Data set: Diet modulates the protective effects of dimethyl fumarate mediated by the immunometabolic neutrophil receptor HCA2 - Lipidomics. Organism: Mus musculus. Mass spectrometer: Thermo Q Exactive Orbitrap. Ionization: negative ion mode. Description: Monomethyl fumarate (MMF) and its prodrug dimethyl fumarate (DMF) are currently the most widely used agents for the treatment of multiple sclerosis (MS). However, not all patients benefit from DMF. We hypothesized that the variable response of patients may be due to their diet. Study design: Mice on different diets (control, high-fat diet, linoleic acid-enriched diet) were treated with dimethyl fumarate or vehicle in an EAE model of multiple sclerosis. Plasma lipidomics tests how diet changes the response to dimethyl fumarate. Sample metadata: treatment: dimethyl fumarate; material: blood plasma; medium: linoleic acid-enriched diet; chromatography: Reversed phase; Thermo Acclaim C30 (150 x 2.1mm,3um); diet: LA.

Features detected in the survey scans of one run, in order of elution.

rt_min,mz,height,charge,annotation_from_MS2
14.80,1670.351,1.8e7,1,
14.80,1738.337,6.7e6,1,
14.80,1806.324,3.2e6,1,
14.80,871.692,2.6e6,1,C49H96N2O8P-
14.80,2483.012,2.5e6,1,
14.80,847.647,1.6e6,1,
14.80,2551.000,1.6e6,1,
14.80,2618.985,1.2e6,1,
14.80,939.678,1.1e6,1,C50H97N2NaO10P-
14.86,1482.904,3.2e7,1,
14.86,1170.289,1.7e6,2,
14.86,1611.623,1.4e6,-,
14.93,730.576,2.6e6,1,C41H81NO7P-
14.93,664.589,2.3e6,1,
14.93,618.583,1.4e6,-,
14.93,1550.891,1.4e6,1,
14.93,840.658,1.1e6,1,
14.99,860.639,8.9e6,1,PC 38:1; C46H90NO8P [M+HCOO]-
14.99,928.627,1.1e6,1,
15.03,834.624,6.6e6,1,PC 36:0; C44H88NO8P [M+HCOO]-
15.03,638.573,2.0e6,1,
15.03,1644.338,1.4e6,1,
15.03,592.567,1.1e6,1,
15.09,831.661,5.4e7,1,
15.09,899.648,8.6e6,1,
15.09,771.638,8.2e6,1,
15.09,967.635,3.5e6,1,
15.09,1035.623,1.8e6,1,
15.09,1103.610,1.1e6,1,
15.09,1618.322,1.1e6,1,
15.13,780.592,5.1e6,1,C45H84NO7P [M-H]-
15.19,1102.851,2.0e6,1,
15.19,690.605,1.8e6,1,
15.19,644.599,1.2e6,1,
15.24,854.674,5.6e7,1,C49H92NO10-
15.24,808.668,2.5e7,1,C48H91NO8 [M-H]-
15.24,922.661,6.6e6,1,
15.24,844.645,4.7e6,1,
15.24,527.447,3.4e6,1,
15.24,898.700,3.2e6,1,
15.24,871.663,2.7e6,1,
15.24,990.649,1.4e6,1,
15.39,756.593,1.2e6,1,C43H84NO7P [M-H]-
15.43,828.659,2.7e7,1,
15.43,782.653,1.6e7,1,C46H88NO8-
15.43,896.646,3.7e6,1,
15.43,818.631,3.7e6,1,
15.53,859.691,5.9e6,1,
15.57,927.679,1.2e6,1,
15.63,527.448,3.0e7,1,
15.66,1496.923,1.4e6,1,
15.74,664.628,3.5e6,1,
15.74,710.633,2.7e6,1,C43H84NO6-
15.74,871.696,1.7e6,1,
15.92,638.611,4.2e6,1,
15.92,684.617,2.8e6,1,C41H82NO6-
15.95,844.691,2.6e6,-,
15.95,890.696,1.8e6,1,
16.01,845.679,3.0e7,1,SM 41:1;O2; C46H93N2O6P [M+HCOO]-
16.01,913.666,5.9e6,1,
16.01,785.655,4.2e6,1,
16.01,981.653,2.9e6,1,
16.01,1049.641,1.9e6,1,
16.01,1117.628,1.3e6,1,
16.21,842.676,1.3e7,1,C48H92NO10-
16.21,796.670,6.5e6,1,C47H90NO8-
16.21,910.664,1.9e6,1,
16.21,832.648,1.8e6,1,
16.21,859.664,1.2e6,1,
16.23,874.703,2.0e6,1,
16.23,828.697,1.4e6,1,
16.23,782.610,1.3e6,1,
16.49,692.622,1.6e7,1,C43H82NO5-
16.49,682.593,4.2e6,1,
16.54,646.616,8.9e6,1,C42H80NO3-
16.54,709.612,3.2e6,1,
16.54,758.609,2.3e6,1,
16.68,652.626,4.5e6,1,C41H82NO4-
16.68,698.631,3.4e6,1,C42H84NO6-
16.68,656.576,1.2e6,1,
16.73,666.605,8.9e6,1,C41H80NO5-
16.73,620.599,4.9e6,1,
16.77,859.692,6.2e7,1,
16.77,927.679,1.2e7,1,C49H97N2NaO10P-
16.77,799.669,7.5e6,1,
16.77,995.667,5.2e6,1,
16.77,1063.654,3.4e6,1,
16.77,1131.641,2.3e6,1,
16.77,1199.629,1.5e6,1,
16.77,1674.382,1.4e6,1,
16.90,856.690,2.7e7,1,
16.90,810.684,1.2e7,1,
16.90,924.678,3.9e6,1,
16.94,846.661,3.2e6,1,
16.94,873.678,1.7e6,1,
17.01,694.637,2.2e6,1,
17.01,648.632,1.4e6,1,C42H82NO3-
17.16,668.623,1.1e6,1,
17.26,745.617,9.0e6,1,
17.31,712.648,4.2e6,1,C43H86NO6-
17.34,666.643,5.0e6,1,
17.34,702.620,1.5e6,1,
17.38,680.622,5.8e6,1,
17.38,634.616,3.5e6,1,C41H80NO3-
17.38,670.594,1.7e6,1,
17.38,697.612,1.5e6,1,
17.45,873.711,1.7e6,1,
17.97,694.637,1.3e7,1,
17.97,648.632,7.6e6,1,
17.97,684.609,4.0e6,1,
17.97,711.628,3.0e6,1,
18.34,696.655,1.4e6,1,
18.36,794.626,1.3e6,1,
18.65,588.901,1.2e6,1,
36.76,588.898,2.3e6,1,
36.76,656.886,2.0e6,1,
36.76,724.873,1.8e6,1,
36.76,520.910,1.8e6,1,
36.76,792.861,1.5e6,1,
36.76,860.848,1.2e6,1,
